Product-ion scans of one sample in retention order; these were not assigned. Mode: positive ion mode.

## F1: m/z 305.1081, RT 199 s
+++ (50-100%): 136.0681 | ++ (10-50%): 40.0400, 46.0680, 82.0054, 90.9481, 98.9771, 111.0508, 119.0342, 144.8851, 147.0994

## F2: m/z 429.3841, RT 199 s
+++ (50-100%): 233.0598, 366.8478 | ++ (10-50%): 103.9126, 116.0721, 118.8365, 123.9053, 124.1525, 137.9863, 138.1448, 138.9554

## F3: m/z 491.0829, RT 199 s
+++ (50-100%): 401.0493 | + (0-10%): 259.0911, 293.8955, 419.0596

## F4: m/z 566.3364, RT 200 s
+++ (50-100%): 566.3425 | ++ (10-50%): 75.0796, 150.0062, 165.8685, 172.0536, 175.1645, 178.0144, 187.8135, 287.2501, 401.0663

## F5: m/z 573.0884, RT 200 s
+++ (50-100%): 483.0601 | ++ (10-50%): 59.0607, 79.9780, 256.9713, 401.0325, 414.9700, 452.9050, 466.5305, 566.3358 | + (0-10%): 165.9879

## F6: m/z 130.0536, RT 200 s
+++ (50-100%): 41.0404, 53.0413, 70.0687, 103.0562 | ++ (10-50%): 42.0349, 43.0560, 44.0512, 56.0521, 60.0596, 66.9330

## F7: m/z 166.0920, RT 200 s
+++ (50-100%): 84.0014, 120.0837 | ++ (10-50%): 83.0011, 103.0562, 111.0049, 112.0052 | + (0-10%): 40.0115, 45.0342, 59.9932, 79.0569

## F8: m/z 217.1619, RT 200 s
+++ (50-100%): 72.0816 | ++ (10-50%): 55.0560, 98.9743 | + (0-10%): 83.0510, 112.0067

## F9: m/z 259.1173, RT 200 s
+++ (50-100%): 98.9785 | ++ (10-50%): 72.0816 | + (0-10%): 43.0201, 54.9851, 59.0488, 71.8801, 99.9836, 100.9739, 119.1201, 120.0884

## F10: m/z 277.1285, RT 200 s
+++ (50-100%): 98.9757 | ++ (10-50%): 51.0461, 71.9326, 76.0202, 88.0050, 120.0822, 129.0735, 144.0861, 157.0459, 185.0522

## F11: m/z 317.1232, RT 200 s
+++ (50-100%): 170.0484 | ++ (10-50%): 60.0476, 120.0837, 147.0841, 256.9781, 317.1241 | + (0-10%): 98.9785, 102.0557, 152.0372, 166.0930

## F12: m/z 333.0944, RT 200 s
+++ (50-100%): 85.0325, 200.0558, 204.0330 | ++ (10-50%): 59.0585, 60.0846, 62.0416, 67.9857, 147.0892, 170.0447, 230.0679

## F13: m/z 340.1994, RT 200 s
+++ (50-100%): 120.0822, 166.0948 | ++ (10-50%): 46.0661, 60.0465, 98.9785, 102.0599, 130.0557, 256.9713, 257.9771 | + (0-10%): 240.9937

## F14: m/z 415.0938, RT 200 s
+++ (50-100%): 256.9759 | ++ (10-50%): 120.0837, 214.9615, 257.9726, 283.1300, 286.0438, 325.0616 | + (0-10%): 98.9757, 166.0894, 240.9958

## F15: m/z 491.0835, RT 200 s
+++ (50-100%): 401.0465 | ++ (10-50%): 59.0423, 74.0807, 113.0995, 118.0503, 161.9963, 207.0977, 256.9759, 360.0186, 429.8214

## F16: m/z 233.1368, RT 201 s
+++ (50-100%): 187.1322 | ++ (10-50%): 98.9756, 120.0836, 200.9930 | + (0-10%): 67.9277, 70.0686, 85.0816, 103.0604, 107.0546, 133.9647

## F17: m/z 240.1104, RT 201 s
+++ (50-100%): 98.9798 | ++ (10-50%): 40.9639, 73.0285, 89.0641, 95.9814, 99.9807, 107.0546, 138.9602, 160.1270, 187.1264

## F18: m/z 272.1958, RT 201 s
+++ (50-100%): 85.0311 | ++ (10-50%): 98.9812, 136.0696, 168.0110, 178.9925, 227.1821 | + (0-10%): 73.0333, 75.0345, 83.0894, 89.0747

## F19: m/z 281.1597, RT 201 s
+++ (50-100%): 136.0795 | ++ (10-50%): 98.9770, 119.0540, 149.0265, 150.0336, 151.0319, 154.9395, 180.9703, 198.9857, 263.2016

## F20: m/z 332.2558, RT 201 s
+++ (50-100%): 85.0285 | ++ (10-50%): 159.0334, 332.2588 | + (0-10%): 60.0835, 69.0699, 103.0447, 255.1653

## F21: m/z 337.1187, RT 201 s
+++ (50-100%): 85.0298, 137.9928, 159.0316, 182.0874, 255.1092, 295.9878 | ++ (10-50%): 59.0606, 70.0298, 72.0673, 127.0489

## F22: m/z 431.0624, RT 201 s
+++ (50-100%): 59.0617, 136.0696, 372.9642, 401.0518 | ++ (10-50%): 47.9624, 58.8901, 60.0595, 127.1376, 135.8468, 137.0468

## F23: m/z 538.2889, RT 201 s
+++ (50-100%): 223.0723, 281.0621, 338.9966, 417.0508 | ++ (10-50%): 92.9790, 101.0741, 221.0953, 277.1318, 282.0549, 283.0612

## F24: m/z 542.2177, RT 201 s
+++ (50-100%): 542.2100 | ++ (10-50%): 216.9998, 507.4529 | + (0-10%): 43.9077, 45.9174, 119.0709, 176.9975, 198.1638, 227.0465, 232.0866

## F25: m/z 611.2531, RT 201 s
+++ (50-100%): 355.0888, 356.0800 | ++ (10-50%): 70.9111, 73.0501, 85.0039, 86.9402, 89.0614, 282.0643, 317.1164, 416.0641

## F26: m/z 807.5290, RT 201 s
+++ (50-100%): 807.5323 | ++ (10-50%): 134.0054, 144.8681, 168.0656, 184.0822, 186.8247, 215.0499, 376.3291, 393.6534, 423.4610

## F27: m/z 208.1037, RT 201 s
+++ (50-100%): 59.0520, 84.9974, 122.0676, 126.0276, 178.1268, 192.1485, 193.1589 | ++ (10-50%): 106.9703, 113.0068, 113.1368

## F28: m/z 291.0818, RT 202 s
+++ (50-100%): 159.0334

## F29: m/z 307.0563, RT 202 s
+++ (50-100%): 159.0298 | ++ (10-50%): 175.0063, 225.0203 | + (0-10%): 98.9798

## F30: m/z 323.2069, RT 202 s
+++ (50-100%): 98.9770, 240.9978 | + (0-10%): 62.9838, 259.0095, 323.2068

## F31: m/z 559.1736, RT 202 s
+++ (50-100%): 291.0807 | ++ (10-50%): 159.0334

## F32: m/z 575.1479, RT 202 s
+++ (50-100%): 307.0543 | ++ (10-50%): 291.0760 | + (0-10%): 159.0316, 175.0063

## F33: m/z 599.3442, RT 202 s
+++ (50-100%): 307.0543 | + (0-10%): 175.0082, 335.0878, 339.3020, 342.1348, 467.0828, 538.9686

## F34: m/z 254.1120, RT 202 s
+++ (50-100%): 59.0508, 120.0820 | ++ (10-50%): 70.9098, 73.0272, 84.9610, 87.0502, 88.0747, 121.8983, 136.0875, 189.0247

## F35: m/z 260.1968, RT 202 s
+++ (50-100%): 85.0310 | + (0-10%): 60.0802, 98.9769

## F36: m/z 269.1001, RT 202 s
+++ (50-100%): 137.0499

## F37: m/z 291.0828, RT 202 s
+++ (50-100%): 159.0332 | ++ (10-50%): 137.0499

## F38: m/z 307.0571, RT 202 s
+++ (50-100%): 159.0332 | ++ (10-50%): 175.0043, 225.0158 | + (0-10%): 243.0374, 307.0613

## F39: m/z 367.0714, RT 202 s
+++ (50-100%): 235.0202 | ++ (10-50%): 98.9769, 137.0516, 174.9950 | + (0-10%): 99.0944, 176.1495, 244.1649

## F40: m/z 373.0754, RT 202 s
+++ (50-100%): 137.0516 | ++ (10-50%): 99.0944, 105.0659, 138.0537, 214.9611, 235.0202, 241.0260, 256.9731, 270.9225, 312.9454

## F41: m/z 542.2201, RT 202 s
+++ (50-100%): 542.2127 | ++ (10-50%): 333.0043, 465.0496 | + (0-10%): 119.0340, 119.9188, 133.0779, 137.0483, 137.9431, 149.8699, 182.0341

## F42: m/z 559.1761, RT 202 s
+++ (50-100%): 291.0828 | ++ (10-50%): 159.0332

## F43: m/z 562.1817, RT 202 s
+++ (50-100%): 291.0852 | ++ (10-50%): 159.0367

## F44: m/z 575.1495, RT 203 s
+++ (50-100%): 307.0564 | + (0-10%): 175.0099

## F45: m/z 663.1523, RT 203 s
+++ (50-100%): 307.0515 | ++ (10-50%): 291.0828, 395.0763 | + (0-10%): 175.0099, 536.9633, 551.3681, 607.4183

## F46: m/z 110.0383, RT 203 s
+++ (50-100%): 40.0622, 42.0339, 46.9767, 51.0079, 55.0308, 67.0284, 81.0447, 82.0561, 83.0675, 93.0494

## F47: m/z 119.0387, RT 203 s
+++ (50-100%): 65.0152, 92.0260 | ++ (10-50%): 40.0168, 41.0385, 59.0519, 61.0129, 62.0614, 62.9491, 67.0295, 77.0146

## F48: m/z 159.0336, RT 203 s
+++ (50-100%): 98.9769, 110.0385, 119.0386, 137.0483 | ++ (10-50%): 54.9871, 71.9539, 82.0447, 92.0233, 94.0430 | + (0-10%): 83.0252

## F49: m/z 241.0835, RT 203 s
+++ (50-100%): 98.9769 | + (0-10%): 154.0432

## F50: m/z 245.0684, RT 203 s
+++ (50-100%): 98.9783, 142.0368 | ++ (10-50%): 80.0520, 114.0384 | + (0-10%): 68.0528, 96.0502, 102.9719, 108.0500, 154.0450, 170.0316

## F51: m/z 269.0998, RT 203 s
+++ (50-100%): 137.0499

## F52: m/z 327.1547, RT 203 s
+++ (50-100%): 59.0616, 137.0499 | + (0-10%): 42.0348

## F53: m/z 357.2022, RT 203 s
+++ (50-100%): 72.0815, 89.1091 | ++ (10-50%): 59.0627, 137.0483

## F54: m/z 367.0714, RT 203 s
+++ (50-100%): 137.0499, 235.0223 | ++ (10-50%): 98.9769, 174.9968 | + (0-10%): 72.0815, 99.0930

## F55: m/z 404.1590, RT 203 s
+++ (50-100%): 136.0662, 137.0516 | + (0-10%): 235.0245

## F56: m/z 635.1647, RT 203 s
+++ (50-100%): 235.0245, 367.0679, 443.0911 | ++ (10-50%): 136.0613, 137.0565, 307.0539, 311.0415, 635.1602 | + (0-10%): 385.0786, 439.0947

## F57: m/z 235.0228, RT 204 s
+++ (50-100%): 98.9769 | ++ (10-50%): 43.0191, 68.0458, 82.0306, 83.0482, 85.0815, 100.0620, 111.0417, 174.0851, 175.0060

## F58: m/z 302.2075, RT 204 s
+++ (50-100%): 102.0938 | ++ (10-50%): 81.0724, 98.9797, 123.1193, 302.2068 | + (0-10%): 44.0502, 58.0668, 62.0624, 84.0837, 128.1106

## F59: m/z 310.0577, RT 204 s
+++ (50-100%): 40.9647, 43.0209, 101.0626, 102.0980, 123.1209, 154.9392, 180.0674, 198.0863, 236.1373 | ++ (10-50%): 84.0592

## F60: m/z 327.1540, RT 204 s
+++ (50-100%): 59.0616 | + (0-10%): 42.0339, 137.0515

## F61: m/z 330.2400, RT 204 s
+++ (50-100%): 59.0616 | ++ (10-50%): 85.0296, 98.9867, 137.0482 | + (0-10%): 60.0823, 67.0571, 144.1094, 145.0523

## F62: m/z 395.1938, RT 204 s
+++ (50-100%): 127.1009 | ++ (10-50%): 85.0763

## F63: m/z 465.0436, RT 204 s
+++ (50-100%): 127.1057 | ++ (10-50%): 85.0763, 96.8603, 106.1345, 110.0782, 130.8322, 159.0295, 197.1656, 240.9974, 332.9912

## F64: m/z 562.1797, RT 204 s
+++ (50-100%): 159.0331, 291.0778, 292.0809, 293.0930 | ++ (10-50%): 99.9889, 104.9694, 105.9710, 160.0378, 161.0403, 294.0899

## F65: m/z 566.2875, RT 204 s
+++ (50-100%): 120.0834, 276.1543 | ++ (10-50%): 159.0278, 165.1069, 174.0610, 228.1486, 246.1495, 333.0015, 376.2085, 465.0432

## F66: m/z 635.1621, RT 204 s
+++ (50-100%): 235.0221, 367.0730 | ++ (10-50%): 311.0412, 443.0819, 635.1668 | + (0-10%): 120.0865, 249.0442, 276.1379, 307.0439, 575.1375

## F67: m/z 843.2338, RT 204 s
+++ (50-100%): 311.0437, 367.0676, 443.0878, 709.1766, 711.1953 | ++ (10-50%): 63.9128, 235.0264, 575.1543, 635.1597, 709.6857

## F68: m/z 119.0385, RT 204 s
+++ (50-100%): 65.0163, 92.0259, 119.0416 | ++ (10-50%): 40.0026, 40.9332, 42.0384, 59.0486, 67.0318, 71.0673, 115.0219

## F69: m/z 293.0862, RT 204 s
+++ (50-100%): 159.0313 | ++ (10-50%): 160.0378, 161.0385 | + (0-10%): 69.0756, 98.9825, 148.1115, 165.1466, 194.9970, 195.8044, 209.1469

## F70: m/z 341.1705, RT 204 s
+++ (50-100%): 73.0776 | ++ (10-50%): 214.9609 | + (0-10%): 56.0499, 196.9447, 258.9819

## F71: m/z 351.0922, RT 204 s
+++ (50-100%): 219.0393 | ++ (10-50%): 73.0788, 83.0610, 98.9769, 159.0313, 160.0342, 165.1051, 171.9113, 175.0562, 196.9545

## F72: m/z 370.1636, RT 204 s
+++ (50-100%): 102.0696, 137.0498 | ++ (10-50%): 57.0454, 61.0425, 174.9930, 237.9961, 333.7893 | + (0-10%): 59.0540, 60.0442, 95.0898

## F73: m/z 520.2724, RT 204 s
+++ (50-100%): 252.1767 | + (0-10%): 130.8692, 133.0892, 295.2696

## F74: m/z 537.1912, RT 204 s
+++ (50-100%): 137.0515

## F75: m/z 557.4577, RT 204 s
+++ (50-100%): 137.0531 | + (0-10%): 48.0178, 124.9333, 159.0313, 213.1269, 224.0470, 269.1071, 289.0505, 291.0898, 390.0223

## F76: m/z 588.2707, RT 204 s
+++ (50-100%): 489.1909 | ++ (10-50%): 141.1270, 189.9124, 237.8183, 291.0778, 295.0813, 316.2930, 319.2014, 320.1361, 334.6731

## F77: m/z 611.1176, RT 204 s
+++ (50-100%): 311.0462, 355.0855, 356.0846, 443.0967, 588.2581 | ++ (10-50%): 120.0834, 222.0886, 240.0929, 281.0734, 479.0764

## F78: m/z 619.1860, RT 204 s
+++ (50-100%): 219.0455, 351.0980 | ++ (10-50%): 76.8826, 153.1392, 223.0174, 258.9367, 267.0018, 427.1178, 559.1632, 611.1158

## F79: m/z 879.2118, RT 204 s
+++ (50-100%): 611.1053, 843.2409 | ++ (10-50%): 65.0820, 76.0212, 77.1083, 86.9558, 145.9711, 157.0367, 168.1892, 291.0778

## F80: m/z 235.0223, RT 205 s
+++ (50-100%): 101.0640 | ++ (10-50%): 57.0730, 88.9009, 98.9811, 124.9647, 156.0836, 157.1636, 164.1152, 171.0721, 175.0005

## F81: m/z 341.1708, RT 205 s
+++ (50-100%): 73.0776 | ++ (10-50%): 214.9610 | + (0-10%): 56.0499, 196.9506, 258.9729

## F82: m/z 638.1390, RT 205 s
+++ (50-100%): 73.0800, 237.9896, 333.0272, 370.0516, 506.0948, 638.1385 | ++ (10-50%): 311.0363, 374.0555, 443.0879, 459.1311

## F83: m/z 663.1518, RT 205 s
+++ (50-100%): 291.0851, 395.0537 | ++ (10-50%): 154.0536, 159.0313, 359.3034, 462.2320, 551.3414, 602.3992, 603.1307, 607.4284

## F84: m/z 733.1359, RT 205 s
+++ (50-100%): 184.0781, 541.0840, 673.1381 | ++ (10-50%): 237.9181, 290.9149, 409.0158, 448.5508, 495.5213, 513.8640, 715.0948

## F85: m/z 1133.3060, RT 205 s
+++ (50-100%): 328.2333, 541.0578, 683.6030, 865.2323, 896.0260, 933.7072, 999.2465 | ++ (10-50%): 209.8365, 213.0141, 219.2057

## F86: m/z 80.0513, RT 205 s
+++ (50-100%): 40.9980, 49.9177, 50.0509, 50.9096, 51.0119, 51.9993, 53.0422, 53.9137, 60.0213, 61.0546

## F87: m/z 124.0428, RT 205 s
+++ (50-100%): 78.0354, 80.0507 | ++ (10-50%): 42.0357, 53.0402, 124.0427 | + (0-10%): 79.0454, 106.0289

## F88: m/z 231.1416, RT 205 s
+++ (50-100%): 78.0354, 80.0507 | ++ (10-50%): 52.0206, 53.0381, 86.0995, 98.9825, 124.0442, 130.8901, 171.0592 | + (0-10%): 41.0547

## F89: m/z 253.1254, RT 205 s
+++ (50-100%): 81.0712, 98.0966, 123.0897 | ++ (10-50%): 41.0403, 67.0444, 93.0520, 94.9090, 96.0846, 98.9783, 101.0626

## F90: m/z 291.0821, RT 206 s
+++ (50-100%): 159.0331

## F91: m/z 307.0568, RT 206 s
+++ (50-100%): 159.0331 | ++ (10-50%): 175.0079, 225.0115 | + (0-10%): 243.0198, 292.0041

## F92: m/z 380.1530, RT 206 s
+++ (50-100%): 112.0674, 137.0482 | ++ (10-50%): 138.0487, 180.9908, 256.9753 | + (0-10%): 94.9254, 95.0679, 98.9755, 111.0580, 145.8744

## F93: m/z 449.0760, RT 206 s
+++ (50-100%): 159.0296, 291.0755 | ++ (10-50%): 62.0381, 90.0241, 98.9867, 112.0659, 137.0531, 257.0113, 275.0135, 389.0599

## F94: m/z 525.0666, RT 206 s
+++ (50-100%): 332.9939 | ++ (10-50%): 94.9186, 116.8605, 120.8856, 125.0087, 137.0466, 159.0331, 182.0378, 250.1766, 465.0523

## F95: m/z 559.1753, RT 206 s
+++ (50-100%): 291.0827 | ++ (10-50%): 159.0331

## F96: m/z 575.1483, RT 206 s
+++ (50-100%): 291.0779, 307.0537 | ++ (10-50%): 159.0331 | + (0-10%): 175.0079

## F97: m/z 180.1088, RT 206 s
+++ (50-100%): 108.0835, 180.1089 | ++ (10-50%): 56.9669, 57.0751, 80.0507, 93.0601, 134.1028, 135.1104, 165.0871 | + (0-10%): 45.0369

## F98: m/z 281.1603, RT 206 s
+++ (50-100%): 72.0815, 136.0661, 150.0333, 151.0282, 198.9794 | ++ (10-50%): 57.0783, 73.9874, 98.9811, 165.0600, 180.1145

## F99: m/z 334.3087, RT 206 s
+++ (50-100%): 147.0922, 232.9284, 280.2705, 298.2814 | ++ (10-50%): 59.0594, 107.0879, 159.0295, 168.0344, 177.1768, 180.0523

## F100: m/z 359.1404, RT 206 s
+++ (50-100%): 256.9774, 257.9787, 359.1436 | ++ (10-50%): 72.0850, 73.0812, 88.9976, 98.9783, 214.9610, 240.9996, 275.9861

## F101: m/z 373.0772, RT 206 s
+++ (50-100%): 137.0498 | ++ (10-50%): 214.9610, 256.9752 | + (0-10%): 95.9028, 105.0716, 172.9466, 196.9427, 237.1405, 270.9246, 312.9402

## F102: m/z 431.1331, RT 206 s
+++ (50-100%): 59.0627 | ++ (10-50%): 43.0606, 72.0826, 136.0596, 137.0498, 162.0728, 163.0583, 239.0140, 258.0126, 330.9352

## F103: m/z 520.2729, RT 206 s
+++ (50-100%): 252.1811 | + (0-10%): 89.0599, 405.0123

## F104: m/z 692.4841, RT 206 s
+++ (50-100%): 184.0819 | ++ (10-50%): 133.0875, 133.8913, 178.7835, 183.0404, 187.1934, 535.0790, 537.6666, 577.5262, 633.1036

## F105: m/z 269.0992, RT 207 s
+++ (50-100%): 137.0515

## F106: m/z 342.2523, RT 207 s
+++ (50-100%): 98.9783, 240.9974 | ++ (10-50%): 70.0673, 73.0812, 74.0975, 86.0995, 136.0661, 137.0548, 183.1583, 214.9610

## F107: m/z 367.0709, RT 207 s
+++ (50-100%): 235.0221 | ++ (10-50%): 98.9769, 99.0916, 137.0515, 174.9986 | + (0-10%): 176.1531, 244.1691

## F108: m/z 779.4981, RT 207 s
+++ (50-100%): 184.0800, 235.0243, 692.4648, 701.5215 | ++ (10-50%): 137.0548, 146.9712, 160.0502, 163.0368, 745.2955, 771.3438

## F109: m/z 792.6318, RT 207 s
+++ (50-100%): 333.9562, 779.5073 | ++ (10-50%): 40.0639, 48.9661, 50.9617, 62.0458, 129.9608, 149.9782, 151.0403, 191.8852

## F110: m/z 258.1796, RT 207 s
+++ (50-100%): 98.9797 | ++ (10-50%): 85.0310 | + (0-10%): 144.1060, 154.9323

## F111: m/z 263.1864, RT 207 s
+++ (50-100%): 98.9769, 104.9968, 232.0863 | ++ (10-50%): 78.9893, 85.0310, 112.0495, 134.0166, 150.0558, 199.1043, 245.1760

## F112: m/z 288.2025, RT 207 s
+++ (50-100%): 72.0815, 86.0996 | ++ (10-50%): 61.0294, 106.0839, 107.0589, 119.0861, 125.9202, 134.8231, 135.0827, 137.0663

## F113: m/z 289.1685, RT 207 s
+++ (50-100%): 69.0710, 112.9275, 228.9135, 244.1516 | ++ (10-50%): 56.0509, 59.0627, 60.9756, 81.0611, 86.0996, 90.0454

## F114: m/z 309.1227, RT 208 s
+++ (50-100%): 40.9620 | ++ (10-50%): 59.0627, 136.0678, 170.0681, 183.0119, 227.0123 | + (0-10%): 42.0330, 53.9984, 98.9797, 140.0755

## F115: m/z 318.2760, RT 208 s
+++ (50-100%): 318.2757 | ++ (10-50%): 67.0583, 98.9755, 106.0593, 129.1451, 133.8621, 147.0854, 148.0791, 256.9730, 300.2678

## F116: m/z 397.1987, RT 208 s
+++ (50-100%): 129.1083, 137.0499 | ++ (10-50%): 84.0824 | + (0-10%): 256.9730

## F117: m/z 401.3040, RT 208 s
+++ (50-100%): 129.1051, 137.0499 | ++ (10-50%): 56.0499, 83.0649, 84.0811, 112.0317, 114.0849, 136.0661, 256.9753, 401.3074

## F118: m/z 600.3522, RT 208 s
+++ (50-100%): 415.3500 | ++ (10-50%): 106.0752, 140.1155, 181.2272, 190.1624, 271.3204, 299.1656, 305.0451, 334.9741, 374.2730

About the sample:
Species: Homo sapiens
MS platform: ABI Sciex 6600 TripleTOF
Strain: MCF-7
Material: breast cancer cells
Genotype: YEATS8 knockdown
Run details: sample source: MCF-7 cell; chromatography: Reversed phase; ACQUITY UPLC BEH Amide (100 x 2.1mm,1.7um)
Project: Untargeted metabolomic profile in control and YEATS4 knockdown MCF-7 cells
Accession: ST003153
